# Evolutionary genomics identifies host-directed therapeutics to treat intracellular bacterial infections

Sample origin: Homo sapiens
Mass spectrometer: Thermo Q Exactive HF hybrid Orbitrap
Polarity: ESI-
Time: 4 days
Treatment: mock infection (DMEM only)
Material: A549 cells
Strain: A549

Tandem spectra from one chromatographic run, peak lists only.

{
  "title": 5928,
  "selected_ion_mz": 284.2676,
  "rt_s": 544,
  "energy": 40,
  "peaks": [[71.113, 5], [107.461, 5], [118.007, 5], [263.959, 5], [284.268, 100]]
}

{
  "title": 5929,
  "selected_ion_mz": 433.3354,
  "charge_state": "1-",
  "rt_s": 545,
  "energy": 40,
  "peaks": [[59.012, 100], [76.964, 13], [82.011, 13], [363.230, 14]]
}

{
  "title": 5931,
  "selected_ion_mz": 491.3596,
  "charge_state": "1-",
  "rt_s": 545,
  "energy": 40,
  "peaks": [[63.933, 42], [215.794, 60], [216.267, 55], [301.802, 100]]
}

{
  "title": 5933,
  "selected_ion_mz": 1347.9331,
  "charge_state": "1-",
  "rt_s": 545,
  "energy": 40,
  "peaks": [[96.968, 8], [152.995, 67], [227.201, 65], [253.218, 36], [255.233, 41], [281.247, 48], [301.791, 14], [357.755, 7], [391.227, 12], [617.419, 14], [645.453, 28], [673.482, 21], [1347.930, 100]]
}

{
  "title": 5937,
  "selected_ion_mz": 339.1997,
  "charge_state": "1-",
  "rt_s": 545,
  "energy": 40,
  "peaks": [[77.941, 5], [93.130, 6], [183.012, 46], [301.798, 25], [339.200, 100]]
}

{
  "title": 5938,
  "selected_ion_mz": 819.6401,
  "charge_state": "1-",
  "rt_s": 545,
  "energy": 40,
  "peaks": [[68.989, 15], [86.031, 15], [253.978, 14], [347.003, 16], [369.394, 17], [627.520, 100], [759.622, 54], [789.353, 15]]
}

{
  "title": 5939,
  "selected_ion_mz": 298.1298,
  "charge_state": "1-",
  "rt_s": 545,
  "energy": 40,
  "peaks": [[60.974, 45], [164.015, 7], [166.032, 16], [182.029, 8], [184.043, 100], [242.043, 5], [298.125, 8]]
}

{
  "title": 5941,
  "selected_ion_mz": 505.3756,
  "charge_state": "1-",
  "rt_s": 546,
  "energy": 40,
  "peaks": [[59.013, 100], [445.352, 7]]
}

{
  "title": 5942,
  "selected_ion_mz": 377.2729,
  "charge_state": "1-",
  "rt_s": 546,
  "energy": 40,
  "peaks": [[90.887, 22], [109.953, 20], [188.926, 18], [301.803, 100], [374.880, 24]]
}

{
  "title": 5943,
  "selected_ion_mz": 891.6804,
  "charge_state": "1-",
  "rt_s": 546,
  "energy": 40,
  "peaks": [[301.764, 45], [301.806, 100], [369.982, 32], [564.498, 28], [699.561, 79], [741.607, 76]]
}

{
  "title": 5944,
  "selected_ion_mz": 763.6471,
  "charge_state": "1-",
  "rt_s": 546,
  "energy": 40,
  "peaks": [[59.013, 100], [78.109, 13], [86.024, 15], [301.789, 23], [373.029, 14], [627.528, 20], [677.043, 15]]
}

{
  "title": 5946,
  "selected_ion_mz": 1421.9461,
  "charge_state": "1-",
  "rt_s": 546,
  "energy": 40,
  "peaks": [[152.995, 27], [157.991, 3], [253.217, 67], [254.944, 5], [281.249, 43], [301.795, 4], [829.440, 8], [1421.946, 100]]
}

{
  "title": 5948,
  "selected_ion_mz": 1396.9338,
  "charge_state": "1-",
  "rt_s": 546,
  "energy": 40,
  "peaks": [[152.995, 27], [227.201, 19], [228.206, 8], [253.217, 29], [254.223, 8], [254.945, 5], [255.234, 4], [281.250, 27], [282.252, 8], [301.796, 12], [382.043, 3], [499.819, 4], [619.084, 3], [1396.932, 100]]
}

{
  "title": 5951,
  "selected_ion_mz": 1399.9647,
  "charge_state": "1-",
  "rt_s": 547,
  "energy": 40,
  "peaks": [[96.968, 5], [152.995, 51], [253.217, 93], [281.249, 59], [389.210, 22], [407.220, 6], [417.242, 10], [643.436, 7], [671.467, 65], [699.498, 7], [727.492, 6], [807.459, 6], [1399.963, 100]]
}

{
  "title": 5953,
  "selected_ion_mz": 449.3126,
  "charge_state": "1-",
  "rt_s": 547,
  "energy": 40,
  "peaks": [[83.724, 20], [89.837, 21], [116.805, 23], [165.713, 23], [219.157, 21], [235.544, 22], [301.784, 100], [328.851, 23]]
}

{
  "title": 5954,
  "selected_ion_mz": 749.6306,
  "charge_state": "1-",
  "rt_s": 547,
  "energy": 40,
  "peaks": [[188.786, 89], [211.849, 86], [219.911, 85], [301.804, 100], [497.372, 92]]
}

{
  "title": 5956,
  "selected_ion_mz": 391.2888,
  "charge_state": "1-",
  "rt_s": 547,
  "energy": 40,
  "peaks": [[59.013, 100]]
}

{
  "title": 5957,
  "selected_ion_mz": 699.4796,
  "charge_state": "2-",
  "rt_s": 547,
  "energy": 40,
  "peaks": [[152.995, 22], [253.218, 89], [254.222, 7], [281.249, 100], [282.252, 8], [389.210, 18], [417.241, 11], [699.472, 5], [1117.711, 5]]
}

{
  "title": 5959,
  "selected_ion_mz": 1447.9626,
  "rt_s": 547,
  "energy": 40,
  "peaks": [[152.995, 25], [160.884, 3], [160.896, 2], [253.217, 33], [254.944, 6], [278.040, 2], [279.233, 30], [281.249, 40], [310.968, 3], [414.308, 2], [565.754, 2], [829.441, 4], [855.460, 5], [1447.961, 100]]
}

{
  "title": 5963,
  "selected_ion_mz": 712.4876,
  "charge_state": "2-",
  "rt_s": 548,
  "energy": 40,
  "peaks": [[152.995, 20], [253.217, 40], [279.233, 33], [281.248, 100], [282.253, 5], [301.790, 9], [389.210, 10], [415.226, 10], [417.246, 9], [891.633, 4], [1143.734, 5]]
}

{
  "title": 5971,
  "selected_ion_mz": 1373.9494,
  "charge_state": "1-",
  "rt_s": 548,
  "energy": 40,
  "peaks": [[152.995, 52], [227.201, 34], [253.217, 55], [255.233, 12], [281.249, 48], [363.195, 10], [389.210, 10], [417.241, 9], [617.415, 6], [645.451, 29], [671.466, 27], [673.478, 5], [699.495, 6], [1373.948, 100]]
}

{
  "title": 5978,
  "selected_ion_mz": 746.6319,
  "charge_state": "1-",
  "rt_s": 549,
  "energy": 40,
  "peaks": [[146.817, 45], [301.784, 100], [443.758, 45], [665.242, 58]]
}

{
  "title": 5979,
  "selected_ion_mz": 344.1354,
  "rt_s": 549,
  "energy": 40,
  "peaks": [[60.263, 60], [63.743, 62], [79.296, 60], [184.042, 100], [255.352, 65], [301.789, 83]]
}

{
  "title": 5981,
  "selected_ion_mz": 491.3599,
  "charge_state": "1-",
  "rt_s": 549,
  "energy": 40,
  "peaks": [[123.946, 47], [210.206, 58], [233.865, 55], [257.019, 52], [301.783, 100], [470.517, 54]]
}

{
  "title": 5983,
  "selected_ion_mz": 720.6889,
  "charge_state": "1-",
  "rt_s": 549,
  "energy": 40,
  "peaks": [[59.013, 100], [65.238, 5], [70.401, 5], [76.211, 6], [82.686, 5], [89.757, 5], [125.767, 5], [176.529, 6], [305.024, 5], [321.476, 5], [624.797, 7]]
}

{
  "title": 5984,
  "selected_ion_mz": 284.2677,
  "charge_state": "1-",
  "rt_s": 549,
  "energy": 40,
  "peaks": [[107.455, 6], [208.919, 6], [231.883, 5], [284.268, 100]]
}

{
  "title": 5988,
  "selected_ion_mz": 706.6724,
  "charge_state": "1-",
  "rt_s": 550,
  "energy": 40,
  "peaks": [[56.908, 42], [59.013, 100], [63.949, 51], [77.066, 53], [79.067, 43], [83.890, 43], [126.974, 48], [147.993, 48], [250.917, 45], [301.784, 91], [330.206, 51]]
}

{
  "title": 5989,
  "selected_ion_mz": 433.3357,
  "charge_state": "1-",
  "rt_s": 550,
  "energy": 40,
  "peaks": [[59.013, 100], [277.704, 10], [301.781, 18], [324.909, 13], [384.063, 13]]
}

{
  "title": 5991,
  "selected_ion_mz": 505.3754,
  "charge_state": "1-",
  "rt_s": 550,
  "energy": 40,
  "peaks": [[59.013, 100], [445.356, 6]]
}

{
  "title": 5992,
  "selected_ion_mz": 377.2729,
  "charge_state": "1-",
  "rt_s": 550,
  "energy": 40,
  "peaks": [[70.421, 18], [101.613, 23], [107.189, 20], [121.784, 22], [235.230, 19], [239.250, 20], [301.793, 100]]
}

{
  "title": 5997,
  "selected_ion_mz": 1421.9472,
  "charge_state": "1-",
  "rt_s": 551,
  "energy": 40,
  "peaks": [[152.995, 25], [157.991, 3], [253.217, 57], [254.944, 5], [279.232, 4], [281.249, 43], [301.776, 2], [829.441, 7], [1421.947, 100]]
}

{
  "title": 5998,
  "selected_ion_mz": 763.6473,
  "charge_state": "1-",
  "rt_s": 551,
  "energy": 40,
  "peaks": [[59.013, 100], [67.091, 5], [176.024, 5], [301.790, 21], [310.142, 5], [546.991, 6], [627.522, 7]]
}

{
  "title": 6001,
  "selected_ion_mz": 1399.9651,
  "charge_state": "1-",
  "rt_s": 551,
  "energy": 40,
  "peaks": [[96.969, 7], [152.995, 56], [227.201, 5], [253.217, 100], [279.233, 7], [281.249, 69], [389.210, 18], [407.221, 6], [417.241, 10], [643.436, 8], [671.467, 52], [699.496, 8], [807.458, 5], [1399.963, 92]]
}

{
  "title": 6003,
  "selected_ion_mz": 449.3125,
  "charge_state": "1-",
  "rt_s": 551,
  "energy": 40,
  "peaks": [[57.830, 58], [67.205, 62], [67.408, 51], [127.435, 63], [215.677, 75], [295.199, 70], [301.801, 100], [314.376, 62]]
}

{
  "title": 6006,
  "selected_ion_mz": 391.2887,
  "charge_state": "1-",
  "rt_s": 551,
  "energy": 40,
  "peaks": [[59.013, 100]]
}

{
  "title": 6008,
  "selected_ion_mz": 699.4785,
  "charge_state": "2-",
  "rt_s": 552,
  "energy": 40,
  "peaks": [[152.995, 23], [253.218, 67], [254.222, 6], [279.234, 6], [281.249, 100], [282.253, 6], [301.773, 8], [301.813, 9], [389.210, 13], [417.242, 16], [567.357, 4], [579.566, 4], [699.483, 8]]
}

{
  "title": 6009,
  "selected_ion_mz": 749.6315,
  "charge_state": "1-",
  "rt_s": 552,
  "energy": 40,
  "peaks": [[328.898, 76], [445.677, 93], [467.762, 100], [576.016, 77]]
}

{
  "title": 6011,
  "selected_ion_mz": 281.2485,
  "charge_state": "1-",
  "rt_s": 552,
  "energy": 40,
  "peaks": [[205.246, 1], [281.249, 100]]
}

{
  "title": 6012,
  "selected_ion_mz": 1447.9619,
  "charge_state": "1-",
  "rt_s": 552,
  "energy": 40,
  "peaks": [[152.995, 22], [160.882, 3], [160.898, 2], [214.951, 2], [253.217, 29], [254.944, 4], [279.233, 26], [281.249, 37], [310.970, 2], [829.439, 3], [855.462, 4], [1447.962, 100]]
}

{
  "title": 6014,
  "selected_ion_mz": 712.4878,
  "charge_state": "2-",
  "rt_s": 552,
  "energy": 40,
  "peaks": [[152.995, 18], [253.217, 43], [279.233, 38], [281.249, 100], [282.254, 6], [389.211, 9], [415.227, 7], [417.242, 9], [712.485, 5], [1143.727, 4]]
}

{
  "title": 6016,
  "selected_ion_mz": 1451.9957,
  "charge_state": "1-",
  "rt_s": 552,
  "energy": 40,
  "peaks": [[152.995, 50], [253.217, 24], [279.233, 57], [281.249, 52], [305.249, 11], [415.225, 13], [417.240, 7], [671.468, 12], [695.466, 5], [697.482, 39], [699.496, 4], [723.497, 11], [753.501, 4], [1451.994, 100]]
}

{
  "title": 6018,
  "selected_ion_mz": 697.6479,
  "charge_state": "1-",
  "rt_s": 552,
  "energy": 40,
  "peaks": [[59.013, 10], [61.987, 100]]
}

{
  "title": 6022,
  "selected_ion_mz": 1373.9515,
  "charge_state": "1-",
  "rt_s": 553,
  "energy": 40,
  "peaks": [[152.995, 95], [227.202, 43], [253.217, 100], [254.221, 27], [255.234, 36], [281.250, 72], [282.253, 13], [301.789, 87], [389.211, 15], [417.241, 16], [645.450, 24], [671.467, 23], [672.473, 15], [1206.696, 12]]
}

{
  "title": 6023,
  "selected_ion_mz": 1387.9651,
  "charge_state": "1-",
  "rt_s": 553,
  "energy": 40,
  "peaks": [[152.995, 51], [227.202, 14], [241.218, 23], [253.218, 42], [267.234, 16], [269.249, 9], [281.249, 43], [301.812, 9], [389.209, 8], [645.456, 11], [659.465, 25], [671.469, 17], [685.482, 7], [1387.965, 100]]
}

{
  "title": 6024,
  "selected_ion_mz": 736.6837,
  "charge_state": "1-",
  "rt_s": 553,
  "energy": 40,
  "peaks": [[54.970, 7], [59.013, 59], [60.949, 7], [197.058, 10], [301.795, 12], [363.005, 8], [377.382, 7], [420.422, 25], [676.664, 100]]
}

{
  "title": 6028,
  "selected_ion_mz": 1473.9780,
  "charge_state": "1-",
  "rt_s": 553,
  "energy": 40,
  "peaks": [[152.995, 23], [253.217, 14], [254.943, 5], [279.233, 35], [281.249, 43], [301.779, 15], [301.821, 3], [305.249, 12], [697.231, 3], [829.433, 2], [853.453, 2], [855.461, 5], [925.169, 2], [1473.976, 100]]
}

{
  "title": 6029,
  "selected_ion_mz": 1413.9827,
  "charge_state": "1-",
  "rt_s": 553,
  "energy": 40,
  "peaks": [[152.995, 67], [253.217, 67], [253.245, 6], [267.233, 55], [281.249, 59], [295.266, 7], [389.210, 16], [403.229, 8], [407.222, 6], [417.242, 9], [671.465, 33], [685.483, 35], [807.474, 4], [1413.982, 100]]
}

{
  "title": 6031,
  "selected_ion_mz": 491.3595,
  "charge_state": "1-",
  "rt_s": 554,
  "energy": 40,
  "peaks": [[54.045, 32], [60.033, 31], [81.919, 35], [199.105, 36], [215.797, 37], [301.789, 100], [315.078, 40], [342.325, 36]]
}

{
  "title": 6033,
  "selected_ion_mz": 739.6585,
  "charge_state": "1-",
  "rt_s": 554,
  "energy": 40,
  "peaks": [[61.987, 100], [301.777, 4]]
}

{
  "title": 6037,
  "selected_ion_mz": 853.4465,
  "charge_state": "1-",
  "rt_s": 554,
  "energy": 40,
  "peaks": [[61.987, 100], [146.178, 4], [256.843, 4], [301.794, 8], [402.978, 4]]
}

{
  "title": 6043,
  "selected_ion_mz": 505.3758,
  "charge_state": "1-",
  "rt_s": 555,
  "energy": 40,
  "peaks": [[59.013, 100], [301.791, 6], [445.356, 8]]
}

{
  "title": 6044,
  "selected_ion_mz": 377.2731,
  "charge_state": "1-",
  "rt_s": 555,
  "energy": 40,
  "peaks": [[91.905, 63], [112.024, 82], [140.089, 70], [301.803, 100]]
}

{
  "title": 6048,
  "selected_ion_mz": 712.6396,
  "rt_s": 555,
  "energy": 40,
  "peaks": [[152.995, 19], [233.096, 11], [246.125, 12], [253.218, 52], [279.234, 40], [281.248, 100], [301.788, 15], [342.398, 12], [382.709, 15], [448.956, 13]]
}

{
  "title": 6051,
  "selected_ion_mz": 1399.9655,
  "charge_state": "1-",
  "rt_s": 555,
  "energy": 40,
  "peaks": [[96.969, 7], [152.995, 59], [227.201, 6], [253.217, 80], [255.232, 6], [279.234, 8], [281.249, 64], [389.209, 14], [417.242, 12], [643.437, 9], [671.466, 52], [699.499, 7], [807.460, 5], [1399.963, 100]]
}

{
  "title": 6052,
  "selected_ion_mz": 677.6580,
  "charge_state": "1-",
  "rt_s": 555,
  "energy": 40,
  "peaks": [[59.013, 49], [61.987, 45], [104.919, 30], [301.779, 47], [421.421, 63], [534.651, 33], [644.151, 35], [677.665, 100]]
}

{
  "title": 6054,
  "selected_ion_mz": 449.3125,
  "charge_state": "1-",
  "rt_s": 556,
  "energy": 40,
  "peaks": [[54.692, 49], [56.283, 47], [63.836, 48], [68.115, 48], [69.329, 47], [97.636, 47], [115.704, 57], [121.371, 47], [157.910, 51], [301.793, 100]]
}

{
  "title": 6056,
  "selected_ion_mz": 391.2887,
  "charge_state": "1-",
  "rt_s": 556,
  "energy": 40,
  "peaks": [[59.013, 100]]
}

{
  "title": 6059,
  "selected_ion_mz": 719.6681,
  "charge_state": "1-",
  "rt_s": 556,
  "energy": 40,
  "peaks": [[59.013, 89], [84.016, 82], [99.072, 92], [301.778, 100], [676.663, 94]]
}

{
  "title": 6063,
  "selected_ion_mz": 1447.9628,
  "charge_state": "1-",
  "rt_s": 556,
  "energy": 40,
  "peaks": [[134.985, 2], [152.995, 23], [160.883, 4], [160.896, 2], [253.217, 28], [254.944, 5], [255.231, 2], [279.233, 23], [281.248, 42], [301.789, 2], [711.693, 2], [829.442, 2], [855.454, 4], [1447.963, 100]]
}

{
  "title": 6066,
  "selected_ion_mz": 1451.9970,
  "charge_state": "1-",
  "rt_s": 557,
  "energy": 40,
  "peaks": [[152.995, 53], [253.217, 33], [279.233, 35], [281.249, 71], [305.249, 19], [389.210, 6], [415.226, 7], [417.242, 10], [671.467, 15], [695.467, 8], [697.483, 21], [699.499, 10], [723.498, 16], [1451.995, 100]]
}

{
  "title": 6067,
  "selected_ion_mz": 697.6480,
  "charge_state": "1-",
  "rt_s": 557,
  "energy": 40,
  "peaks": [[59.013, 5], [61.987, 100], [301.795, 6]]
}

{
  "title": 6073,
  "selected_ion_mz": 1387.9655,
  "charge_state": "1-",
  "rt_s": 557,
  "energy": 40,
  "peaks": [[96.968, 7], [152.995, 58], [227.202, 20], [241.218, 23], [253.217, 42], [255.233, 7], [267.233, 22], [281.248, 61], [389.210, 7], [645.454, 13], [659.470, 14], [671.469, 15], [685.486, 9], [1387.965, 100]]
}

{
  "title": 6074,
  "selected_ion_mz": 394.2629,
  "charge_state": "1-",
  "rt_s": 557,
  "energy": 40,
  "peaks": [[59.012, 25], [61.134, 16], [61.987, 100], [103.685, 16], [112.785, 19], [178.366, 17], [257.002, 19], [372.550, 19]]
}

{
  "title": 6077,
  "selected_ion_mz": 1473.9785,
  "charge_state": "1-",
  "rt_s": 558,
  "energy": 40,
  "peaks": [[152.995, 21], [253.217, 17], [254.944, 4], [279.233, 14], [281.249, 40], [301.768, 4], [301.812, 5], [305.249, 11], [829.445, 3], [853.442, 2], [855.464, 2], [857.474, 2], [881.475, 3], [1473.978, 100]]
}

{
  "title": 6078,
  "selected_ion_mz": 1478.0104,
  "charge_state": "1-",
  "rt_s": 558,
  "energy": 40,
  "peaks": [[152.995, 46], [253.218, 4], [279.234, 44], [281.249, 55], [301.777, 7], [305.249, 26], [415.226, 8], [417.242, 7], [441.241, 8], [697.479, 24], [699.496, 10], [721.481, 6], [723.500, 23], [1478.009, 100]]
}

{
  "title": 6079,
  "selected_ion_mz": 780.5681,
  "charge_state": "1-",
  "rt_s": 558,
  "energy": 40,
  "peaks": [[61.987, 100], [267.136, 4], [301.798, 5], [778.376, 5]]
}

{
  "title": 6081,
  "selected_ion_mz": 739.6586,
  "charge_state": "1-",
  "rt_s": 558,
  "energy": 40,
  "peaks": [[61.987, 100]]
}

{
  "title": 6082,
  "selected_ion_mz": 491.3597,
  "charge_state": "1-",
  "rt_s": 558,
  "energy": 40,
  "peaks": [[52.073, 27], [88.064, 24], [99.107, 29], [301.778, 100]]
}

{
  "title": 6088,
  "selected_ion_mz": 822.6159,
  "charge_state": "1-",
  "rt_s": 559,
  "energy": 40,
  "peaks": [[61.987, 100], [301.803, 5]]
}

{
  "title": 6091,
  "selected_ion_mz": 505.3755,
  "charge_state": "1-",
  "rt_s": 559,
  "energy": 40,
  "peaks": [[59.013, 100], [301.787, 6], [445.353, 7]]
}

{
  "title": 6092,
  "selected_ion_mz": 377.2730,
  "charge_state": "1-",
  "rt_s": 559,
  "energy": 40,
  "peaks": [[50.107, 60], [51.280, 53], [58.284, 69], [59.650, 57], [106.869, 63], [125.785, 58], [127.864, 65], [131.291, 70], [159.473, 62], [165.739, 54], [197.329, 55], [215.587, 71], [236.633, 66], [301.777, 100]]
}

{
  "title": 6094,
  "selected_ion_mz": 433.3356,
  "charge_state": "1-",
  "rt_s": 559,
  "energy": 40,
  "peaks": [[53.488, 15], [59.013, 100], [76.061, 17], [147.056, 20]]
}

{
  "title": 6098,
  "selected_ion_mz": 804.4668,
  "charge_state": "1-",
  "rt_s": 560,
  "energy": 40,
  "peaks": [[206.912, 9], [301.797, 10], [325.808, 9], [479.482, 100], [554.343, 9], [739.702, 9], [804.467, 40]]
}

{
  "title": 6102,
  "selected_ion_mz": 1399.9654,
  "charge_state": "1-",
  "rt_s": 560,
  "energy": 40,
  "peaks": [[96.969, 5], [152.995, 54], [253.217, 88], [255.234, 8], [279.233, 6], [281.249, 59], [301.773, 6], [301.813, 7], [389.210, 16], [417.242, 8], [643.435, 8], [671.469, 47], [807.452, 6], [1399.960, 100]]
}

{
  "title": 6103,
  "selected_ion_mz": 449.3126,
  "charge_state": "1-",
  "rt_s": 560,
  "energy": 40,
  "peaks": [[68.198, 45], [74.178, 57], [75.215, 48], [80.669, 47], [90.469, 53], [129.261, 49], [196.762, 55], [301.803, 100], [321.185, 63], [441.341, 49]]
}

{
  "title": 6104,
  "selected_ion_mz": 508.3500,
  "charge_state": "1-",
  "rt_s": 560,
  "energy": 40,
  "peaks": [[61.987, 100], [64.252, 22], [66.322, 23], [68.252, 21]]
}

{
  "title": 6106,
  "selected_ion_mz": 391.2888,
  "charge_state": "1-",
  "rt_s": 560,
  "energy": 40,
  "peaks": [[59.013, 100], [301.808, 6]]
}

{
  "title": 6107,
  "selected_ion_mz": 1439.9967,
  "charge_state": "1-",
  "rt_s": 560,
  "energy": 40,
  "peaks": [[152.995, 63], [253.216, 21], [267.233, 40], [279.233, 47], [281.249, 63], [403.226, 7], [415.226, 10], [417.244, 11], [671.469, 8], [685.482, 29], [697.483, 26], [699.499, 7], [711.490, 9], [1439.995, 100]]
}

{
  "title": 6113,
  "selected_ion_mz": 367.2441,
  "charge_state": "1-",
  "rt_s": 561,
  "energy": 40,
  "peaks": [[85.921, 48], [245.069, 46], [256.875, 47], [301.800, 100], [317.038, 48]]
}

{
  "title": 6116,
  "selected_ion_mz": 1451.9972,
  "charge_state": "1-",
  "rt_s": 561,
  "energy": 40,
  "peaks": [[152.995, 58], [253.217, 34], [279.233, 27], [281.249, 84], [305.249, 16], [389.211, 6], [415.226, 5], [417.240, 11], [671.466, 14], [695.464, 13], [697.481, 16], [699.498, 14], [723.501, 14], [1451.994, 100]]
}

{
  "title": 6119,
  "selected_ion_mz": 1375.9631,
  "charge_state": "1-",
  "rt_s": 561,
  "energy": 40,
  "peaks": [[96.968, 7], [152.995, 61], [227.201, 60], [255.233, 70], [281.249, 49], [363.196, 13], [391.226, 14], [417.243, 7], [645.453, 31], [673.486, 38], [781.453, 7], [1054.870, 6], [1329.962, 6], [1375.969, 100]]
}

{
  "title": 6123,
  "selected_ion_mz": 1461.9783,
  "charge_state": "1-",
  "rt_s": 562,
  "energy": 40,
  "peaks": [[121.050, 2], [152.995, 19], [253.217, 9], [254.945, 6], [267.234, 19], [279.234, 20], [281.249, 27], [301.782, 5], [307.700, 2], [872.844, 3], [922.898, 3], [1461.976, 100]]
}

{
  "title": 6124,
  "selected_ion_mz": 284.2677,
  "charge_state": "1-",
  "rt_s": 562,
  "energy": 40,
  "peaks": [[54.933, 4], [143.946, 5], [280.830, 6], [284.268, 100]]
}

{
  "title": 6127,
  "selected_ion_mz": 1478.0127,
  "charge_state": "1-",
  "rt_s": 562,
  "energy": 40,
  "peaks": [[152.995, 57], [253.218, 6], [279.233, 40], [281.249, 67], [301.778, 4], [305.249, 26], [415.225, 9], [417.240, 14], [441.241, 8], [697.482, 24], [699.499, 14], [721.482, 14], [723.497, 25], [1478.009, 100]]
}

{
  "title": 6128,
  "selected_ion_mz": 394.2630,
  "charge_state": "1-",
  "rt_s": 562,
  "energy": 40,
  "peaks": [[59.012, 18], [61.987, 100], [71.016, 12], [266.132, 16], [301.764, 26], [301.807, 47]]
}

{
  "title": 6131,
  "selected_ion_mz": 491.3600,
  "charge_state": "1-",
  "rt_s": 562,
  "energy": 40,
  "peaks": [[53.774, 20], [121.198, 20], [222.480, 21], [301.791, 100], [458.400, 21]]
}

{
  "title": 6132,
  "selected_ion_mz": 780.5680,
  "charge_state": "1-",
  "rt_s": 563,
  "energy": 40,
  "peaks": [[61.987, 100]]
}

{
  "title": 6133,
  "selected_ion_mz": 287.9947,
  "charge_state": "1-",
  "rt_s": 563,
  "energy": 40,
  "peaks": [[59.013, 100], [126.841, 5], [165.112, 5], [182.972, 5], [184.162, 5], [203.974, 7], [227.976, 6]]
}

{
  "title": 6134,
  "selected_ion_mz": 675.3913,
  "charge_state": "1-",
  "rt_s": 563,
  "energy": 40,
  "peaks": [[61.987, 100], [85.993, 7], [114.107, 9], [132.895, 10], [301.788, 17], [432.919, 9], [604.493, 10], [657.869, 9]]
}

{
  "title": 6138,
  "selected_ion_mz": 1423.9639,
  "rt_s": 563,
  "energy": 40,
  "peaks": [[152.995, 22], [214.952, 2], [227.201, 9], [253.217, 25], [254.944, 5], [255.233, 23], [281.249, 41], [301.798, 14], [533.442, 2], [829.442, 2], [831.459, 3], [1423.962, 100]]
}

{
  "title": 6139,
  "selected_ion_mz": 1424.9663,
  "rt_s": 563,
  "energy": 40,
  "peaks": [[152.995, 29], [214.951, 4], [227.201, 9], [253.217, 30], [254.221, 6], [254.945, 5], [255.233, 27], [256.236, 6], [281.249, 45], [282.252, 13], [310.972, 3], [831.458, 3], [832.468, 3], [1424.965, 100]]
}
